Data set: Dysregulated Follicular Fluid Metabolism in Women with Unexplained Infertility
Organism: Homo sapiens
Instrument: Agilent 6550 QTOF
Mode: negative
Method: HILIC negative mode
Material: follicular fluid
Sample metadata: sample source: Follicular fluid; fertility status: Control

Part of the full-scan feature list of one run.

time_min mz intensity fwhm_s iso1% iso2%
9.12 328.1439 9.1e2 21 - -
9.12 330.9914 9.0e2 9 - -
9.12 307.0280 7.8e2 48 - -
9.12 472.0553 6.5e2 20 - -
9.12 423.0187 6.2e2 44 - -
9.12 433.0557 6.0e2 24 - -
9.12 200.7999 5.6e2 27 - -
9.12 203.0512 4.6e2 65 - -
9.12 344.0339 4.2e2 10 - -
9.16 274.0845 6.9e2 17 - -
9.16 458.0646 6.6e2 35 - -
9.16 249.9686 5.8e2 46 - -
9.22 374.0791 1.7e3 339 - -
9.22 610.3474 1.4e3 20 - -
9.22 634.0572 5.1e2 33 - -
9.22 283.0368 5.0e2 13 - -
9.22 591.0559 4.2e2 17 - -
9.28 649.0624 1.9e3 284 - -
9.28 275.0434 9.1e2 32 - -
9.28 390.1141 8.2e2 15 - -
9.28 407.0747 5.6e2 12 - -
9.28 288.9804 5.5e2 10 - -
9.28 450.5610 5.5e2 29 - -
9.28 504.0614 4.5e2 15 - -
9.29 236.0996 8.2e2 60 - -
9.29 306.0542 6.6e2 44 - -
9.29 507.5552 6.1e2 12 - -
9.29 369.0976 5.7e2 25 - -
9.29 252.0071 4.9e2 14 - -
9.31 526.0581 9.5e2 20 - -
9.31 114.9997 8.2e2 151 - -
9.31 126.0251 8.0e2 107 - -
9.31 828.1149 7.5e2 284 - -
9.31 255.0149 6.7e2 12 - -
9.31 661.3175 6.6e2 124 - -
9.31 150.8848 5.3e2 24 - -
9.33 450.0621 1.0e3 34 - -
9.33 443.0788 9.3e2 14 - -
9.33 442.5639 8.4e2 78 - -
9.33 429.0703 7.6e2 59 - -
9.33 340.1957 6.8e2 36 - -
9.33 664.0858 6.7e2 42 - -
9.33 494.5589 6.5e2 36 - -
9.33 435.1544 5.9e2 13 - -
9.33 424.0822 5.3e2 13 - -
9.39 515.0534 1.9e3 33 67 -
9.39 445.0595 1.0e3 109 - -
9.39 773.1387 9.3e2 252 - -
9.39 191.0138 8.7e2 83 - -
9.39 174.0099 8.1e2 116 - -
9.39 497.2429 7.6e2 125 - -
9.39 479.0593 7.1e2 89 - -
9.39 433.1643 7.0e2 65 - -
9.39 323.0234 5.3e2 13 - -
9.39 459.0691 5.2e2 37 - -
9.44 400.9936 1.5e3 25 32 -
9.44 317.0208 1.2e3 146 - -
9.44 471.1604 1.1e3 78 - -
9.44 162.9999 1.0e3 259 - -
9.44 419.1191 1.0e3 15 - -
9.44 360.0981 9.8e2 83 - -
9.44 445.0641 9.6e2 36 - -
9.44 474.1629 8.3e2 98 - -
9.44 433.0599 8.0e2 173 - -
9.44 295.0239 7.7e2 67 - -
9.44 503.0671 7.6e2 49 - -
9.44 166.9978 7.2e2 25 - -
9.44 318.0878 7.0e2 61 - -
9.44 241.1026 6.7e2 66 - -
9.44 349.0791 5.8e2 36 - -
9.44 341.0312 5.3e2 11 - -
9.45 420.0919 1.8e3 22 - -
9.45 319.0842 1.7e3 103 - -
9.45 171.0136 1.1e3 14 - -
9.45 524.5602 1.1e3 23 - -
9.45 132.9931 1.0e3 90 - -
9.45 573.2589 1.0e3 61 - -
9.45 419.1128 9.5e2 49 - -
9.45 525.0542 9.2e2 96 - -
9.45 841.1286 8.9e2 266 - -
9.45 163.0200 8.8e2 53 - -
9.45 165.0168 8.4e2 37 - -
9.45 480.0602 8.3e2 15 - -
9.45 473.1690 8.1e2 112 - -
9.45 294.1748 7.8e2 163 - -
9.45 135.0263 7.5e2 104 - -
9.45 421.1465 7.5e2 86 - -
9.45 350.1170 6.9e2 25 - -
9.45 455.0593 6.6e2 62 - -
9.45 242.1703 6.6e2 59 - -
9.45 267.1409 6.5e2 45 - -
9.45 502.2012 6.5e2 79 - -
9.45 439.0985 6.5e2 12 - -
9.45 401.1714 6.4e2 15 - -
9.45 487.5594 5.2e2 19 - -
9.47 141.0628 1.7e3 83 - -
9.47 316.0552 1.5e3 87 - -
9.47 371.0977 1.3e3 105 - -
9.47 265.0875 1.2e3 196 - -
9.47 390.1179 1.2e3 177 - -
9.47 217.0267 1.1e3 57 - -
9.47 361.0933 9.6e2 108 - -
9.47 218.0597 9.4e2 41 - -
9.47 299.0195 9.4e2 73 - -
9.47 469.2104 9.3e2 21 - -
9.47 231.0824 8.5e2 63 - -
9.47 305.0576 7.2e2 50 - -
9.47 843.1262 7.0e2 255 - -
9.47 145.0563 6.7e2 19 - -
9.47 370.1115 6.3e2 62 - -
9.47 367.1124 6.2e2 70 - -
9.47 343.0661 5.9e2 21 - -
9.47 494.0540 5.7e2 43 - -
9.47 481.2249 5.5e2 36 - -
9.47 519.0628 4.8e2 13 - -
9.49 431.1135 2.0e3 75 - -
9.49 291.0279 1.3e3 56 - -
9.49 430.1285 1.2e3 153 - -
9.49 577.3467 1.2e3 43 - -
9.49 297.1468 1.2e3 79 - -
9.49 481.0560 1.2e3 25 - -
9.49 401.1234 1.2e3 63 - -
9.49 187.0669 9.8e2 83 - -
9.49 237.0551 9.7e2 83 - -
9.49 549.3168 9.0e2 25 - -
9.49 174.0536 8.7e2 106 - -
9.49 310.0893 8.4e2 84 - -
9.49 461.1578 8.1e2 58 - -
9.49 401.0710 8.0e2 220 - -
9.49 221.0613 6.6e2 16 - -
9.49 405.1029 6.4e2 37 - -
9.49 485.1709 5.5e2 14 - -
9.49 263.0423 5.4e2 27 - -
9.49 528.2144 5.2e2 19 - -
9.49 243.0507 4.7e2 19 - -
9.50 212.9642 1.8e3 276 - -
9.50 275.0465 1.7e3 172 - -
9.50 412.1066 1.7e3 67 - -
9.50 261.0501 1.7e3 79 - -
9.50 357.0815 1.5e3 106 - -
9.50 402.1272 1.4e3 124 - -
9.50 399.1053 1.2e3 60 - -
9.50 321.0686 1.2e3 55 - -
9.50 414.1379 1.2e3 39 - -
9.50 375.0950 1.1e3 67 - -
9.50 499.2309 1.0e3 75 - -
9.50 333.0940 9.6e2 26 - -
9.50 558.1915 8.3e2 69 - -
9.50 129.0156 8.2e2 104 - -
9.50 365.0370 7.9e2 40 - -
9.50 367.0526 7.8e2 50 - -
9.50 501.1690 6.7e2 41 - -
9.50 192.9582 6.3e2 104 - -
9.50 545.2421 6.0e2 25 - -
9.50 440.1104 5.6e2 17 - -
9.50 724.0704 5.0e2 52 - -
9.55 379.0768 1.7e3 66 - -
9.55 177.0354 1.4e3 112 - -
9.55 362.1304 1.3e3 314 - -
9.55 333.0989 1.1e3 128 - -
9.55 250.0694 1.0e3 93 - -
9.55 318.0565 7.9e2 18 - -
9.55 245.0376 7.7e2 67 - -
9.64 276.9255 1.7e3 66 - -
9.64 232.0593 1.2e3 139 - -
9.64 277.0460 1.2e3 91 - -
9.64 268.0779 1.0e3 57 - -
9.64 431.1652 9.1e2 262 - -
9.64 330.0774 8.3e2 141 - -
9.64 167.8323 7.5e2 43 - -
9.64 171.8265 6.9e2 34 - -
9.64 404.9871 6.5e2 37 - -
9.64 219.0421 5.8e2 25 - -
9.70 186.9688 1.5e3 34 - -
9.70 297.0756 1.3e3 103 - -
9.70 494.9296 1.3e3 34 39 -
9.70 374.9982 1.1e3 44 - -
9.70 299.8133 1.1e3 34 - -
9.70 435.9647 1.1e3 37 - -
9.70 289.0626 1.1e3 106 - -
9.70 354.8484 1.0e3 34 - -
9.70 330.0709 8.2e2 34 - -
9.70 186.0727 7.8e2 43 - -
9.70 146.0417 7.4e2 99 - -
9.70 199.9486 6.6e2 19 - -
9.70 437.0685 6.1e2 20 - -
9.70 538.2446 6.1e2 23 - -
9.70 332.9950 6.1e2 33 - -
9.70 443.1668 6.0e2 26 - -
9.70 460.9611 5.2e2 30 - -
9.75 260.9125 1.9e3 51 - -
9.75 275.8748 1.9e3 34 - -
9.75 304.0554 1.9e3 154 - -
9.75 276.8725 1.9e3 34 - -
9.75 132.8821 1.7e3 41 - -
9.75 354.0535 1.6e3 57 - -
9.75 412.8168 1.5e3 34 - -
9.75 291.8990 1.2e3 32 - -
9.75 168.9585 1.0e3 37 - -
9.75 250.9756 1.0e3 28 - -
9.75 318.8815 9.7e2 26 - -
9.75 353.8516 9.0e2 29 - -
9.75 613.3469 8.1e2 15 - -
9.75 337.9173 6.6e2 75 - -
9.75 398.8538 5.6e2 26 - -
9.75 395.8607 4.5e2 22 - -
9.83 270.9346 1.7e3 44 - -
9.83 367.2358 1.6e3 57 - -
9.83 296.8810 1.5e3 32 - -
9.83 278.9234 1.3e3 29 - -
9.83 330.9913 1.2e3 60 - -
9.83 267.0650 1.1e3 60 - -
9.83 433.9680 9.9e2 34 - -
9.83 339.0259 9.2e2 57 - -
9.83 374.8580 8.2e2 22 - -
9.83 195.9008 8.2e2 34 - -
9.83 510.2159 6.1e2 37 - -
9.83 259.0196 6.0e2 27 - -
9.83 432.8228 5.7e2 29 - -
9.83 424.8497 5.3e2 19 - -
9.83 218.9028 5.3e2 22 - -
9.88 396.8573 1.7e3 34 - -
9.88 355.9908 1.6e3 42 - -
9.88 332.9094 1.4e3 65 - -
9.88 272.9305 1.3e3 45 - -
9.88 220.0589 1.2e3 114 - -
9.88 430.8275 1.2e3 34 - -
9.88 402.9896 1.1e3 51 - -
9.88 237.9114 1.1e3 34 - -
9.88 157.9380 9.9e2 29 - -
9.88 197.9536 9.0e2 56 - -
9.88 169.8297 8.9e2 52 - -
9.88 126.9010 8.7e2 82 - -
9.88 200.9460 8.3e2 45 - -
9.88 252.9217 8.1e2 22 - -
9.88 350.8635 7.1e2 32 - -
9.88 256.9546 6.8e2 29 - -
9.88 211.9687 6.6e2 105 - -
9.88 126.0268 6.2e2 19 - -
9.88 414.8128 5.7e2 26 - -
9.94 295.8810 1.9e3 34 - -
9.94 335.8960 1.3e3 26 - -
9.94 196.9896 1.2e3 44 - -
9.94 272.8850 1.2e3 34 - -
9.94 269.8949 1.1e3 29 - -
9.94 442.8585 1.1e3 29 - -
9.94 444.8554 9.8e2 34 - -
9.94 238.9094 8.9e2 29 - -
9.94 416.9536 8.2e2 22 - -
9.94 256.0541 7.9e2 91 - -
9.94 217.9039 6.9e2 22 - -
9.94 490.7938 6.8e2 26 - -
9.94 352.0215 5.8e2 39 - -
10.01 400.1228 2.0e3 78 - -
10.01 365.8828 1.4e3 34 - -
10.01 217.0229 1.2e3 58 - -
10.01 148.8594 1.1e3 59 - -
10.01 312.9813 1.1e3 51 - -
10.01 246.0501 8.4e2 53 - -
10.07 348.0819 1.6e3 157 - -
10.07 177.8991 1.5e3 39 - -
10.07 297.8160 1.5e3 34 - -
10.07 620.2913 1.4e3 14 - -
10.07 358.9841 1.4e3 46 - -
10.07 151.0220 1.1e3 52 - -
10.07 165.0348 1.1e3 67 - -
10.07 361.0946 1.1e3 135 - -
10.07 118.9769 8.5e2 39 - -
10.07 310.9832 8.1e2 37 - -
10.07 277.0479 8.0e2 41 - -
10.07 253.8210 6.6e2 38 - -
10.07 618.0630 6.2e2 30 - -
10.07 369.0097 5.7e2 30 - -
10.07 386.1419 5.7e2 32 - -
10.07 312.1659 5.5e2 21 - -
10.07 428.1191 5.4e2 36 - -
10.07 221.0612 4.9e2 42 - -
10.07 299.9471 4.9e2 22 - -
10.07 539.1328 4.3e2 22 - -
10.11 389.1083 1.7e3 265 - -
10.11 362.1260 1.1e3 28 - -
10.11 196.8725 1.1e3 30 - -
10.11 351.0875 9.9e2 105 - -
10.11 425.0807 9.8e2 59 - -
10.11 132.8957 9.0e2 57 - -
10.11 306.0592 8.5e2 50 - -
10.11 309.0369 5.8e2 24 - -
10.11 187.9376 4.5e2 21 - -
10.11 445.1737 4.4e2 33 - -
10.19 290.0585 1.5e3 136 - -
10.19 375.0890 1.2e3 19 - -
10.19 333.0944 1.1e3 33 - -
10.19 335.1207 8.7e2 116 - -
10.19 394.0963 8.1e2 74 - -
10.19 457.1811 8.0e2 111 - -
10.19 432.1211 8.0e2 15 - -
10.19 154.8649 7.6e2 89 - -
10.19 419.1190 7.0e2 30 - -
10.19 329.9154 6.5e2 78 - -
10.19 209.0263 5.9e2 24 - -
10.19 349.0791 5.3e2 67 - -
10.19 455.2042 4.9e2 50 - -
10.19 636.0499 4.9e2 34 - -
10.19 220.1419 4.6e2 24 - -
10.24 215.0986 1.8e3 18 - -
10.24 391.0922 1.5e3 83 - -
10.24 472.0575 8.6e2 49 - -
10.24 461.1567 7.4e2 70 - -
10.24 501.0603 6.9e2 86 - -
10.24 503.0671 6.8e2 66 - -
10.24 457.0634 6.7e2 68 - -
10.24 711.0980 6.4e2 57 - -
10.24 774.1453 6.2e2 44 - -
10.24 387.0957 6.2e2 48 - -
10.24 428.0651 6.1e2 41 - -
10.24 501.1695 4.8e2 61 - -
10.28 473.0635 1.7e3 57 - -
10.28 515.5554 1.5e3 95 - -
10.28 502.0634 9.2e2 138 70 -
10.28 510.0567 9.2e2 132 - -
10.28 437.0695 9.2e2 47 - -
10.28 493.0592 8.8e2 22 - -
10.28 518.5559 6.2e2 66 - -
10.28 482.0603 5.7e2 23 - -
10.28 494.0590 5.7e2 34 - -
10.28 294.1746 5.6e2 32 - -
10.28 222.9855 5.4e2 41 - -
10.28 156.8623 5.3e2 24 - -
10.33 450.0613 1.1e3 102 - -
10.33 480.0642 8.8e2 36 - -
10.33 199.0670 8.7e2 30 - -
10.33 661.3182 6.3e2 79 - -
10.33 126.0243 6.2e2 22 - -
10.33 507.5552 6.0e2 76 - -
10.33 178.0282 5.8e2 45 - -
10.33 299.0217 5.4e2 23 - -
10.33 263.1005 5.4e2 42 - -
10.33 219.0421 4.9e2 13 - -
10.38 524.0579 1.6e3 111 67 -
10.38 445.0595 1.3e3 35 - -
10.38 296.0284 8.5e2 33 - -
10.38 157.8585 7.3e2 78 - -
10.38 163.0181 6.5e2 37 - -
10.38 365.0383 6.1e2 20 - -
10.38 708.5803 5.8e2 32 - -
10.42 617.2909 9.2e2 236 - -
10.42 323.0682 6.5e2 65 - -
10.42 525.5629 6.3e2 14 - -
10.42 818.1308 6.3e2 58 - -
10.42 203.0507 5.4e2 71 - -
10.42 116.0319 4.2e2 14 - -
10.42 363.1352 4.2e2 19 - -
10.42 151.8704 3.7e2 20 - -
10.43 495.0571 1.9e3 127 25 -
10.43 160.0572 1.0e3 44 - -
10.43 525.0548 1.0e3 80 - -
10.43 451.5687 9.4e2 188 59 -
10.43 479.0628 6.9e2 94 - -
10.43 232.9194 6.8e2 129 - -
10.43 433.1650 6.3e2 14 - -
10.43 236.0990 5.6e2 44 - -
10.43 386.0685 5.0e2 20 - -
10.43 460.1611 4.7e2 54 - -
10.47 225.0386 1.1e3 129 - -
10.47 159.0077 1.0e3 118 - -
10.47 291.0326 8.8e2 18 - -
10.47 321.0674 8.3e2 20 - -
10.47 458.0647 7.2e2 49 - -
10.47 537.0264 5.5e2 45 - -
10.47 408.0572 4.7e2 14 - -
10.52 616.0522 1.8e3 312 - -
10.52 375.0934 8.3e2 67 - -
10.52 433.0592 7.4e2 72 - -
10.52 332.0662 6.2e2 80 - -
10.52 526.0556 5.6e2 33 - -
10.52 318.0557 5.5e2 18 - -
10.52 840.1380 5.4e2 35 - -
10.52 755.1279 4.6e2 100 - -
10.52 428.5678 4.2e2 17 - -
10.57 516.5560 1.8e3 96 - -
10.57 436.0654 1.6e3 122 - -
10.57 429.0724 8.4e2 31 - -
10.57 449.0848 6.5e2 86 - -
10.57 161.0416 5.5e2 18 - -
10.57 209.0478 5.4e2 20 - -
10.57 255.0127 4.8e2 20 - -
10.57 488.0676 3.7e2 23 - -
10.57 217.0999 3.6e2 16 - -
10.61 516.0492 1.4e3 112 - -
10.61 254.0139 5.9e2 19 - -
10.61 187.9364 4.2e2 13 - -
10.61 309.1069 4.0e2 16 - -
10.61 303.1071 3.8e2 14 - -
10.62 495.5593 1.1e3 165 - -
10.62 295.0268 6.9e2 31 - -
10.62 332.1031 4.4e2 23 - -
10.62 156.8909 4.3e2 23 - -
10.62 485.1727 4.2e2 35 - -
10.62 219.0435 3.6e2 9 - -
10.66 431.1060 8.9e2 17 - -
